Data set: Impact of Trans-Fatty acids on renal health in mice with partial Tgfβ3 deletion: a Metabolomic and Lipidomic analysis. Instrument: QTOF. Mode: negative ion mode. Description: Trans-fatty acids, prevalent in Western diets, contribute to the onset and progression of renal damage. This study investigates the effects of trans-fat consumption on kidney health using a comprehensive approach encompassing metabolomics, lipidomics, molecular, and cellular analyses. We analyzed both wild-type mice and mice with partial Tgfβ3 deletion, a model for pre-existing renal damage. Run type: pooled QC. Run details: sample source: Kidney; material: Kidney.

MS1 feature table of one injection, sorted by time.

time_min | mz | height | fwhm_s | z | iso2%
3.04 | 639.396 | 1.8e3 | 7 | 1 | -
3.06 | 352.860 | 2.0e3 | 10 | - | -
3.06 | 552.331 | 1.7e3 | 8 | - | -
3.06 | 435.252 | 1.5e3 | 23 | - | -
3.07 | 182.955 | 1.1e3 | 112 | - | -
3.11 | 634.334 | 1.3e3 | 19 | - | -
3.12 | 311.962 | 1.1e3 | 97 | - | -
3.14 | 184.950 | 2.0e3 | 259 | - | -
3.16 | 528.309 | 2.6e3 | 8 | 1 | -
3.16 | 551.086 | 1.1e3 | 352 | - | -
3.16 | 188.948 | 9.6e2 | 97 | - | -
3.17 | 466.295 | 1.4e3 | 8 | - | -
3.19 | 211.021 | 1.7e3 | 159 | - | -
3.19 | 256.934 | 1.3e3 | 52 | - | -
3.19 | 504.272 | 1.3e3 | 8 | - | -
3.21 | 235.925 | 1.9e3 | 58 | - | -
3.21 | 365.237 | 1.9e3 | 9 | - | -
3.21 | 706.427 | 1.1e3 | 37 | 1 | -
3.22 | 438.298 | 1.9e3 | 9 | - | -
3.22 | 715.367 | 1.4e3 | 10 | 1 | -
3.24 | 610.373 | 2.7e3 | 12 | 1 | -
3.24 | 445.240 | 1.8e3 | 8 | - | -
3.24 | 690.398 | 1.3e3 | 23 | - | -
3.26 | 100.953 | 1.1e3 | 12 | - | -
3.27 | 729.383 | 3.7e3 | 8 | 1 | -
3.27 | 554.346 | 1.5e3 | 19 | 1 | -
3.29 | 299.024 | 1.1e3 | 33 | - | -
3.29 | 221.971 | 9.8e2 | 23 | - | -
3.31 | 432.279 | 3.6e3 | 10 | 1 | -
3.31 | 580.362 | 1.4e3 | 17 | - | -
3.32 | 417.241 | 1.3e3 | 23 | - | -
3.32 | 578.085 | 1.1e3 | 368 | - | -
3.36 | 429.048 | 3.4e3 | 181 | - | -
3.37 | 711.417 | 1.4e3 | 10 | 1 | -
3.37 | 288.935 | 9.7e2 | 50 | - | -
3.39 | 578.346 | 2.3e3 | 9 | 1 | -
3.39 | 389.194 | 2.1e3 | 24 | - | -
3.39 | 262.911 | 1.0e3 | 9 | - | -
3.39 | 295.228 | 1.0e3 | 16 | - | -
3.41 | 415.193 | 1.5e3 | 24 | - | -
